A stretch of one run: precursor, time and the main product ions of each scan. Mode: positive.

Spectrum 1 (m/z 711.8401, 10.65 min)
strong (>30%): 115.0790 117.0952 388.2496 389.2520 405.2473 438.2893 446.2865 447.2954 475.3088 491.3228 505.3416 563.3777 621.4235 663.1190 679.4600 709.4819 709.9827 710.2405

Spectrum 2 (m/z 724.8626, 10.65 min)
strong (>30%): 721.1476 721.4838 721.8205 722.1570
medium (5-30%): 117.0953 157.1272 175.1355 233.1781 380.2484 381.2387 389.2520 410.2595 438.2812 439.2846 447.2907 467.3119 468.2981 497.3239 505.3353 525.3533 526.3433 526.8382 555.3586 563.3774 584.3848 621.4216 679.4602 722.4879

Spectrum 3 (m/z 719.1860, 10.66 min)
strong (>30%): 117.0950 175.1359 380.2468 381.2382 389.2516 391.2334 410.2601 438.2869 439.2802 447.2922 468.3004 497.3201 497.8294 505.3330 526.3448 563.3751 584.3823 662.7853 663.1234 663.4531 696.8092 697.1403 717.1479
medium (5-30%): 157.1076 409.2668 449.2718 467.3102 468.7984 496.3279 526.8462 555.3668 621.4225 663.7828 679.4569 697.4764 697.8092

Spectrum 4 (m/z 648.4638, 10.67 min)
strong (>30%): 117.0948 175.1357 331.2140 380.2484 389.2537 409.2693 438.2890 447.2951 467.3095 496.3293 505.3375 525.3558 563.3765 621.4189 645.4326 645.6773

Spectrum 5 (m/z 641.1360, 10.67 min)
strong (>30%): 175.1372 186.1279 351.2274 371.2446 380.2484 380.7508 389.2541 409.2697 409.7713 438.2911 438.7910 447.2947 467.3116 467.8125 496.3323 505.3362 525.3531 525.8539 563.3748
medium (5-30%): 117.0953 157.1069 233.1777 313.2039 322.2049 331.2118 342.2237 400.2653 429.2849 437.2807 439.2956 448.3018 496.8333 503.3212 554.3752 583.3956 621.4169

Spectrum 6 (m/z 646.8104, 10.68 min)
strong (>30%): 117.0949 157.1258 175.1375 313.1990 331.2112 351.2267 371.2447 380.2499 389.2538 409.2704 409.7698 438.2890 438.7905 447.2946 467.3099 467.8135 496.3311 496.8355 505.3371 525.3522 563.3770 564.3813 621.4205 643.4389 643.7753 644.1061

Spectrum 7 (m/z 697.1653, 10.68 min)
strong (>30%): 108.0921 117.0950 118.0975 175.1374 233.1771 389.2507 395.2565 424.2787 438.2890 447.2968 453.2968 453.7975 496.3323 505.3319 535.3433 563.3789 593.3889 621.4122 648.1143 648.4413 677.4671 677.7982 678.1307 679.4571 695.2240 695.4686

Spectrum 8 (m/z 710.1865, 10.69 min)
strong (>30%): 117.0939 175.1373 389.2508 405.2498 438.2923 446.2885 447.2917 475.3079 504.3299 505.3330 563.3789 621.4169 679.4598 706.4787 706.8126 707.1470 707.4762 707.8132
medium (5-30%): 380.2483 388.2437 409.2706 417.2655 467.3085 533.3513 562.3699 695.4576 696.4609

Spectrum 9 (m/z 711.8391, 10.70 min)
strong (>30%): 117.0951 388.2474 389.2539 409.2650 417.2674 446.2869 447.2928 475.3087 504.3291 505.3356 533.3519 563.3726 621.4203 679.4630 710.2295

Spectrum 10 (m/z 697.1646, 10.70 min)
strong (>30%): 108.0905 115.0800 117.0946 175.1364 186.1301 351.2257 361.2224 389.2538 409.2708 409.7717 419.2653 424.2724 438.2869 447.2912 453.2986 496.3340 505.3397 540.3530 563.3741 621.4230 648.4441 648.7754 651.4302 677.4609 679.4599 695.4785

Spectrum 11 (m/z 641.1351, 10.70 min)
strong (>30%): 117.0948 313.2007 351.2286 380.2499 389.2531 409.2695 409.7708 438.2908 438.7915 447.2928 467.3104 467.8102 496.3325 496.8328 505.3365 525.3508
medium (5-30%): 157.1065 175.1360 186.1290 233.1786 331.2125 342.2214 351.7302 371.2420 380.7498 390.2553 429.2851 448.3003 525.8578 545.3678 554.3741 563.3768 583.3969 603.4092 612.4147 621.4173

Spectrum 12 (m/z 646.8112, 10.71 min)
strong (>30%): 117.0961 175.1377 186.1284 313.2020 371.2436 380.2480 389.2522 409.2690 409.7727 438.2894 438.7926 447.2921 467.3101 467.8115 496.3320 505.3326 525.3523 563.3775 621.4193
medium (5-30%): 351.2277 380.7480 496.8343 506.3375 622.4188

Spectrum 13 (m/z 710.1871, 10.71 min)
strong (>30%): 117.0947 389.2534 438.2907 446.2853 447.2933 467.3136 475.3076 504.3279 505.3355 621.4163 679.4606 706.4733 706.8124 707.1429 707.4758
medium (5-30%): 359.2243 405.2502 409.2705 417.2642 417.7688 475.8118 533.3508 563.3798 695.4519 707.8153

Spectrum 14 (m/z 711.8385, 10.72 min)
strong (>30%): 117.0953 388.2474 389.2535 405.2478 417.2679 446.2852 447.2927 475.3086 504.3276 505.3331 533.3511 563.3766 621.4149 679.4611 709.9834 710.2383

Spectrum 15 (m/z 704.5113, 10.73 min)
strong (>30%): 117.0958 175.1374 359.2227 380.2458 388.2448 389.2495 405.2487 409.2719 417.2658 417.7689 438.2901 438.7953 446.2880 446.7898 447.2938 463.2888 467.3080 467.8148 475.3088 475.8082 496.3289 504.3304 504.8279 505.3353 533.3541 562.3657 563.3770 648.1101 648.4437 648.7784 649.1132 649.4424 679.4622 682.4612 701.4654 702.1273

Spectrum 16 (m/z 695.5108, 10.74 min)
strong (>30%): 117.0945 380.2484 389.2521 409.2671 419.2607 424.2726 438.2892 447.2933 453.2910 467.3095 477.3011 482.3152 482.8173 505.3375 511.3357 525.3514 563.3765 621.4194 648.1083 648.4432 651.4265 679.4540 692.1373 692.4711 692.8046 693.4594
medium (5-30%): 361.2173 395.2506 540.3636 593.3909

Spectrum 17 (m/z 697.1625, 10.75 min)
strong (>30%): 117.0950 361.2211 380.2446 395.2519 409.2681 424.2731 438.2879 447.2962 453.2934 453.8002 467.3103 482.3161 511.3357 651.4272 679.4589

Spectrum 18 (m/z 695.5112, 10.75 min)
strong (>30%): 99.0854 117.0942 175.1366 371.2430 380.2466 389.2516 395.2530 409.2653 419.2620 424.2749 438.2911 447.2932 453.2939 467.3111 482.3121 505.3377 511.3380 511.8357 540.3592 563.3734 593.3907 621.4175 648.1101 648.4437 679.4589 692.1320 692.4695 692.7964 693.2075 693.4647

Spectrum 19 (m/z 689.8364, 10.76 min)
strong (>30%): 117.0948 147.1050 175.1361 313.2021 351.2279 361.2193 366.2341 380.2503 380.7516 389.2556 395.2538 409.2679 409.7695 419.2630 424.2740 424.7771 438.2892 438.7919 447.2919 453.2948 453.7979 467.3122 477.3036 482.3187 482.8164 489.3218 496.3318 505.3322 511.3368 511.8375 535.3471 540.3564 621.4244 648.4457 648.7775 679.4614

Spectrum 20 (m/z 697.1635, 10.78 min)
strong (>30%): 395.2552 424.2732 438.2877 447.2938 453.2939 467.3092 482.3173 496.3293 505.3354 540.3594 563.3792 621.4164 679.4578

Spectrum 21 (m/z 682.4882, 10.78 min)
strong (>30%): 108.0898 117.0948 175.1373 389.2481 409.2705 447.2943 489.3206 505.3357 621.4156 662.7870 663.1216 678.9466 679.2010 679.4587 680.4638
medium (5-30%): 87.0481 115.0799 157.1263 233.1775 371.2419 373.2336 380.2514 431.2833 433.2783 491.3177 525.3556 563.3813 663.4494 665.4442

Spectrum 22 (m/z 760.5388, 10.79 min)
strong (>30%): 99.0844 115.0798 117.0954 157.1250 175.1346 313.1992 380.2462 409.2670 439.2883 447.2957 453.2893 461.2882 468.3018 477.3037 482.3128 490.3110 505.3310 606.8989 679.4595 682.4681 696.8101 697.1472 697.4843 709.4763 711.4795 711.8067 737.5002 741.5021 745.5163 745.8441 753.5011 757.5146 758.0141 758.5081

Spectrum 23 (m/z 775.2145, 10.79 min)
strong (>30%): 117.0949 175.1352 186.1252 380.2530 389.2500 409.2662 409.7726 438.2898 438.7831 447.2929 454.2833 467.3078 483.3046 483.8036 512.3298 525.3533 525.8521 554.3746 621.4106 679.4586 696.8056 697.1375 697.4774 711.4821 712.4830 737.5060 745.4995 745.8332 746.1693 760.1844 760.5109 760.8557 769.4932

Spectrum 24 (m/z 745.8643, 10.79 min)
strong (>30%): 117.0944 157.1243 453.2916 696.8059 697.1440 697.4666 697.8118 726.1545 726.4874 743.1688 743.5142
medium (5-30%): 87.0491 115.0803 177.1204 375.2324 395.2518 410.2603 419.2635 447.2911 460.2926 460.7951 475.3089 482.3195 505.3426 511.3307 526.3428 533.3519 540.3543 648.4448 651.4290 682.7963 742.1732 742.5172 742.8508

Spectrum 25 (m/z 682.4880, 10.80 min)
strong (>30%): 117.0942 175.1367 371.2393 373.2405 375.2361 389.2520 402.2631 409.2710 431.2793 433.2787 438.2896 447.2920 460.3030 467.3084 489.3242 491.3145 496.3334 505.3416 563.3754 607.4017 621.4161 665.4451 678.9517 679.2029 679.4578 680.4634 680.9688

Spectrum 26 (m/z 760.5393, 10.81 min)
strong (>30%): 99.0851 115.0797 117.0939 377.2155 438.2904 439.2824 447.2932 461.2943 490.3125 519.3290 519.8357 621.4182 648.4436 679.4559 696.8073 697.1322 697.4746 737.4965 745.8362 757.8489 758.0027 758.5135

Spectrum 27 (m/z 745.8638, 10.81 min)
strong (>30%): 115.0791 117.0950 157.1238 175.1360 419.2585 431.2850 438.2863 439.2846 447.2949 453.2953 453.7916 460.3044 468.3007 482.3191 497.3152 511.3327 569.8837 679.4539 696.8068 697.1416 697.4761 697.8026 726.1540 726.4830 726.8234 737.4916 739.4839 742.1735 742.8540 743.5067

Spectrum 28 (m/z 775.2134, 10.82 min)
strong (>30%): 87.0475 117.0959 186.1279 313.2002 351.2298 380.2454 389.2521 409.2682 425.2652 432.2727 438.2887 447.2946 467.3081 467.8067 496.3256 505.3351 512.3227 541.3496 554.3703 563.3867 570.3760 621.4194 628.4075 648.1019 679.4576 682.4656 682.7940 696.8062 697.1393 697.4755 737.5134 745.8393 760.1773 760.5161 760.8442

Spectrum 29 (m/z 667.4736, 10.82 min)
strong (>30%): 117.0948 447.2967 648.1070 648.4421 648.7773
medium (5-30%): 108.0899 115.0799 157.1260 175.1360 186.1278 313.1956 389.2481 409.2681 438.2899 467.3123 496.3359 505.3309 525.3646 563.3762 621.4142 649.1076 663.7872 664.1177 664.4397

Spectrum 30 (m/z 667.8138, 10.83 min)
strong (>30%): 389.2519 409.2685 438.2906 447.2917 467.3100 496.3285 621.4093 648.1100 648.4412 648.7740
medium (5-30%): 87.0490 99.0839 108.0898 117.0953 137.1102 233.1759 313.2008 331.2135 380.2479 505.3368 525.3539 563.3743 622.4185 649.1109

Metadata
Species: Mus musculus
MS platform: impact
Sample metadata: material: feces; infection phase: post; time: day 24 post-infection; method: LC-MS C18 positive ESI, maXis Impact; health: Chagas disease (infected); treatment: Trypanosoma cruzi infection (CL+Luc); extract: 50% methanol; latitude and longitude as deposited: 32.84 N, 117.26 W
